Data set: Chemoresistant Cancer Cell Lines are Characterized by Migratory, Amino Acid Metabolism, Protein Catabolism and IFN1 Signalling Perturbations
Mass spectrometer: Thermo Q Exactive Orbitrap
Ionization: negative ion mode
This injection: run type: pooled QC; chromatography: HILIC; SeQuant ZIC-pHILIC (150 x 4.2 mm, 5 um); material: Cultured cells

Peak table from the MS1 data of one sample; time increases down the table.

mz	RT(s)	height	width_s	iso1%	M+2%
653.314	946	9.3e5	5	-	-
549.872	946	7.9e5	11	-	-
845.227	946	7.8e5	19	-	-
428.899	946	7.0e5	12	-	-
399.946	946	6.6e5	8	-	-
716.787	947	2.3e6	27	-	-
311.930	947	1.4e6	17	-	-
560.315	947	1.3e6	24	-	-
146.046	947	7.5e5	16	-	-
1099.655	947	5.7e5	8	-	-
188.017	948	2.8e6	9	-	-
886.724	948	2.1e6	27	-	-
100.001	948	2.1e6	35	-	-
369.406	948	1.8e6	9	-	-
166.009	948	1.7e6	10	-	-
580.316	948	1.7e6	29	63	-
992.686	948	1.4e6	24	-	-
820.779	948	1.3e6	26	-	-
778.788	948	1.1e6	24	-	-
486.854	948	9.3e5	33	-	-
474.360	948	8.9e5	16	-	-
655.288	948	8.7e5	12	-	-
150.962	948	8.1e5	30	-	-
154.062	948	6.0e5	9	-	-
676.307	948	5.9e5	4	-	-
420.878	949	3.4e6	29	-	-
127.897	949	3.0e6	85	-	-
295.405	949	2.7e6	26	-	-
442.861	949	2.6e6	32	-	-
747.788	949	2.2e6	29	-	-
144.028	949	2.0e6	13	-	-
451.877	949	1.9e6	14	-	-
231.981	949	1.8e6	11	-	-
313.917	949	1.7e6	31	-	-
443.909	949	1.7e6	12	-	-
337.945	949	1.6e6	14	-	-
271.974	949	1.5e6	13	-	-
950.689	949	1.5e6	22	-	-
377.937	949	1.2e6	9	-	-
314.917	949	1.2e6	26	-	-
527.891	949	9.4e5	11	-	-
851.777	949	8.4e5	23	-	-
704.105	949	8.0e5	5	-	-
505.909	949	7.6e5	11	-	-
873.376	949	7.5e5	17	-	-
400.406	949	6.7e5	8	-	-
591.817	949	6.2e5	19	-	-
269.941	949	5.1e5	12	-	-
325.903	950	2.9e6	34	-	-
507.834	950	2.6e6	33	-	-
524.867	950	2.5e6	33	-	-
96.988	950	1.8e6	44	-	-
725.805	950	1.5e6	28	-	-
527.339	950	1.4e6	28	-	-
421.927	950	1.1e6	12	-	-
1116.635	950	1.1e6	17	-	-
860.044	950	8.6e5	12	-	-
966.760	950	8.5e5	17	-	-
211.999	950	8.2e5	14	-	-
337.897	950	7.6e5	15	-	-
688.137	950	7.5e5	9	-	-
89.021	950	6.9e5	31	-	-
895.364	950	6.4e5	7	-	-
483.929	950	6.4e5	7	-	-
269.928	950	6.3e5	32	-	-
771.740	951	3.6e6	29	23	-
897.704	951	2.8e6	28	-	-
683.816	951	2.3e6	28	-	-
599.832	951	2.3e6	22	-	-
643.796	951	2.2e6	26	-	-
707.768	951	2.0e6	24	-	-
613.297	951	1.9e6	24	-	-
822.750	951	1.8e6	22	-	-
1015.672	951	1.1e6	24	-	-
875.731	951	9.4e5	26	-	-
315.401	951	9.2e5	29	-	-
648.115	951	8.7e5	17	-	-
126.017	951	8.6e5	14	-	-
377.901	951	6.8e5	7	-	-
169.849	951	6.7e5	9	-	-
898.206	951	6.4e5	12	-	-
161.045	951	6.4e5	10	-	-
274.926	951	6.3e5	34	-	-
296.921	951	6.2e5	10	-	-
139.994	951	5.7e5	7	-	-
504.859	952	3.0e6	27	-	-
877.705	952	2.0e6	13	-	-
672.823	952	1.6e6	26	-	-
124.001	952	1.6e6	54	-	-
273.925	952	1.3e6	35	-	-
535.858	952	1.1e6	31	-	-
792.244	952	9.4e5	28	-	-
695.462	952	8.3e5	13	-	-
619.841	952	8.0e5	26	-	-
227.201	952	7.4e5	27	-	-
871.789	952	6.9e5	5	-	-
695.805	952	5.8e5	8	-	-
739.426	952	5.4e5	10	-	-
748.290	952	5.2e5	8	-	-
652.813	953	3.0e6	17	-	-
